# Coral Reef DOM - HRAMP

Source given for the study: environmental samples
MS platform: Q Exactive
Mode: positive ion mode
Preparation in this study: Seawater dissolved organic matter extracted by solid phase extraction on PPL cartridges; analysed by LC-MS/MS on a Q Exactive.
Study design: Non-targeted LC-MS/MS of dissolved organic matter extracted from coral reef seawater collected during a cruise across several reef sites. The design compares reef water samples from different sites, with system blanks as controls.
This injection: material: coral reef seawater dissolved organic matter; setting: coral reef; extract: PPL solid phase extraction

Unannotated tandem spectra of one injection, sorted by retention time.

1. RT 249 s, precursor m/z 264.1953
strong (>30%): 264.196
medium (5-30%): 121.101 124.112 98.096 107.086 149.096 167.107
weak (<5%): 123.117 220.206 246.112 246.148 246.076 133.101 218.117 105.070 247.136 125.096 93.070 246.185 109.101 79.054 190.086 211.096 91.054 228.102 81.070 229.106 229.126

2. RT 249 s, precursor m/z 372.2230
strong (>30%): 117.055
medium (5-30%): 89.060 133.086 355.198 161.081 372.219
weak (<5%): 177.112 337.129 87.044 291.123 319.119 355.141 273.113

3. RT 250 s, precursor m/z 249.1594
strong (>30%): 249.160 231.150
medium (5-30%): 204.138 203.156 232.134
weak (<5%): 203.105 216.126 189.091 161.097 186.091 133.101 188.131 231.102 131.086 175.075 147.081 204.102 105.070 143.085 157.101 121.065 119.085 175.111 176.107 159.117 109.065 145.101 129.070

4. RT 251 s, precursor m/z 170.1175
strong (>30%): 97.101 125.096 107.086 170.118 83.086 124.112 135.080 79.054 142.123
medium (5-30%): 153.091 93.070 81.070 100.112 152.107 86.060 109.101 100.076
weak (<5%): 111.080 117.070 110.068 82.065 91.054 83.049 152.016 109.065 84.081

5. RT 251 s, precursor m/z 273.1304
strong (>30%): 273.131
weak (<5%): 177.091 123.081 135.081 113.060 83.049 181.086 109.065 107.086 81.034 93.070 195.102 149.096 237.113 159.081 131.086 85.065 97.065 191.107 227.107 99.044 163.076 125.060 95.049 105.070 173.097 167.071 119.086

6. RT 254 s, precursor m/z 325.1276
strong (>30%): 325.127 307.120 261.112
medium (5-30%): 289.107 124.076 279.124 233.116 173.096 215.107 243.101 187.112 307.157 219.101 201.091 145.101 289.143 159.117 175.112 308.112 217.123 109.065 159.080 191.106 161.096 119.085 177.091 203.106 147.081

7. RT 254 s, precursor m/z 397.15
strong (>30%): 397.147 379.137 361.129 333.134 315.122 287.127 269.117 273.112 343.117 215.107
medium (5-30%): 241.123 227.107 201.091 361.170 319.119 109.065 173.096 189.091 157.102 231.102 229.122 199.112 159.081 315.158 245.117 301.108 343.155 255.101

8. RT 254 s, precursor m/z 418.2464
strong (>30%): 147.047 145.068 95.016 77.006
medium (5-30%): 189.094 191.073 365.198 365.123 235.100 383.132 337.126 121.032 165.058 319.116 233.120
weak (<5%): 347.111 291.121 273.111 277.145 231.102 323.110 305.100 301.106 355.137 347.150 117.091 277.107 259.095

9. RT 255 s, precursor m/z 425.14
strong (>30%): 425.139 407.127 343.118 361.128 389.119 315.122 343.148 301.106 407.184 269.117 297.112 201.091 379.137 215.107 189.091 371.151 227.107 271.132 255.102 299.128
medium (5-30%): 241.122 325.144 175.075 199.112 297.148 389.168 229.122 109.065

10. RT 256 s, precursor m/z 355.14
strong (>30%): 355.136 337.130 319.117 291.122 273.112 245.117 231.101 203.107 217.122 301.106 227.107 319.154 161.096 309.134 145.102 229.122 213.092
medium (5-30%): 157.101 187.112 159.081 249.112 109.065 133.101 231.138 259.096 189.091 185.096 338.126

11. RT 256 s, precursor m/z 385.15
strong (>30%): 349.128 303.123 321.133 229.122 367.138 215.107 257.117 285.112 261.112 203.107 331.117 350.129 157.101 201.091 109.065 368.136 275.125 147.080 177.091 243.102 259.133 289.106 321.096 187.111 189.091 175.076 275.093 197.095

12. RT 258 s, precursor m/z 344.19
strong (>30%): 344.186 148.112
weak (<5%): 309.132 291.122 309.096 263.127 243.101 327.143 281.102 263.092 245.117 217.123 273.112 291.086 281.137 326.172 235.097 203.106 327.107

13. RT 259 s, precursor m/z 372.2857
strong (>30%): 372.286 242.175 114.091
medium (5-30%): 259.201 355.259 146.118 227.176 96.081 129.091 354.275
weak (<5%): 209.165 340.259 241.191 322.249 113.107 97.065 79.054 337.127

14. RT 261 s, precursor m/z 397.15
strong (>30%): 397.147 379.138 333.133 361.128 315.122 287.127 227.107
medium (5-30%): 273.112 269.117 245.117 271.132 173.096 189.092 213.127 343.119 315.158 171.117 351.145 241.123 297.112 319.118 361.166 201.091 229.122 231.102 343.150 109.065 119.085

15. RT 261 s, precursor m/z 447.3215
strong (>30%): 373.285 447.321 138.128
medium (5-30%): 305.222 355.275 429.311 379.260 212.165 201.127 155.154
weak (<5%): 107.085 151.075 181.134 145.065 123.081 110.097 159.080 93.070 429.156 95.049 95.086 159.117 121.065 109.065 121.101 107.049 79.054 131.086

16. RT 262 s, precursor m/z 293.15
strong (>30%): 264.123 220.134 293.147 202.123 275.137 114.091
medium (5-30%): 124.076 276.142 152.071 218.118 187.112 203.107 159.117 229.119 138.091 248.128 230.118 131.085 258.113 276.120 157.101 159.080 173.096 175.112 119.086 247.135 145.101 105.070

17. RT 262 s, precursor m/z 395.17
strong (>30%): 395.171 377.124 359.150 377.163 331.155 331.118 285.112 313.143
medium (5-30%): 359.112 313.106 257.117 241.122 303.123 215.107 229.122 285.148 349.127 173.096 341.139 199.112 227.107 225.127 213.127 287.128 211.112 159.080 243.138 239.108

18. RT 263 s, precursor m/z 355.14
strong (>30%): 355.136 291.122 337.129 273.112 319.118 245.117 203.107 231.102 273.148 319.154 189.091 277.107 173.096 161.096 263.128 229.123 301.107 157.101 259.097 309.133
medium (5-30%): 217.122 175.112 249.111 187.112 185.096 145.101 301.143 177.091

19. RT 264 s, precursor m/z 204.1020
strong (>30%): 176.107 204.102 189.078
medium (5-30%): 160.087 161.083
weak (<5%): 141.091 137.060 187.097

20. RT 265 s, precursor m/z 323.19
strong (>30%): 323.194
medium (5-30%): 305.108 237.073 305.142 259.131
weak (<5%): 171.117 287.128 259.094 231.137 203.106 231.101 245.116 277.106 157.101 277.141 213.128 173.096 217.122 241.122 189.091 187.111 291.132 124.076 217.086 145.101 199.111 143.085 133.101

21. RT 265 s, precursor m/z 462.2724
strong (>30%): 147.047 95.016
medium (5-30%): 145.068 191.074 77.006 189.094 165.058 121.032 409.226
weak (<5%): 235.100 430.161 409.154

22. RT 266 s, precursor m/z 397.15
strong (>30%): 397.149 333.133 315.122 379.137 361.128 287.127 269.117 241.123
medium (5-30%): 351.145 361.166 273.112 319.118 173.096 343.118 245.116 227.107 343.151 255.102 305.138 301.107 215.107 213.091 259.097 315.159 243.138 259.131 379.179 297.111

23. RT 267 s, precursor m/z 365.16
strong (>30%): 365.165 347.153 301.144 347.113 329.139 283.132 301.108 255.139 319.151
medium (5-30%): 227.107 241.122 273.114 259.133 319.121 255.101 173.096 157.101 287.128 245.116 213.092 171.117 215.107 185.096 273.149 109.065 213.127 229.122 329.102

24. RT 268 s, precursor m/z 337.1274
strong (>30%): 337.127 319.120 273.112 273.148 301.143 319.157 291.124 245.117 185.096 231.102 203.106 227.107 301.107 199.112 145.101 157.101 159.117 189.091 229.122 171.117
medium (5-30%): 173.096 213.092 175.112 255.138 187.112 231.137 217.122 255.100

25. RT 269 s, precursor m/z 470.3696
strong (>30%): 453.343 435.333
medium (5-30%): 322.248 209.165 114.091 226.191 228.159 96.081
weak (<5%): 340.259 227.175 113.107 339.276

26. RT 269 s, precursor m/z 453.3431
strong (>30%): 453.344 435.333 322.249 209.165 114.091
medium (5-30%): 226.192 96.081 228.159 113.107 340.260 227.176
weak (<5%): 339.276 208.181 321.264

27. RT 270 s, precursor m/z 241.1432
strong (>30%): 223.133 101.023 241.143 123.117
medium (5-30%): 165.091 85.029 107.086 121.101 109.065 121.065 139.112 125.096 167.070 123.081 205.123 149.096 167.107 95.086 195.101 135.080
weak (<5%): 223.097 93.070 163.076 177.091 149.060 81.070 181.122 163.112

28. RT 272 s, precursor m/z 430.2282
strong (>30%): 117.055 103.039
medium (5-30%): 161.081 103.075
weak (<5%): 147.065 87.044 89.060 133.086 147.102 413.200 430.224 395.129 235.117 249.133

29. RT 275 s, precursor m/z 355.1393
strong (>30%): 355.136 291.122 337.128 273.112 319.117 245.117 231.101 217.122 203.107
medium (5-30%): 309.133 319.154 263.128 173.096 273.148 199.112 161.096 145.101 277.107 189.091 157.101 213.091 229.122 337.165 123.080 217.086 227.107 171.117 191.106

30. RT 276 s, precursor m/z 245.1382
strong (>30%): 111.044 245.139 101.060 129.055
medium (5-30%): 187.097 83.049 169.086 147.065 95.086
weak (<5%): 123.081 85.029 141.091 227.126 121.065 93.070 185.133 199.113 143.086 171.118 153.091 105.070 185.097 135.081
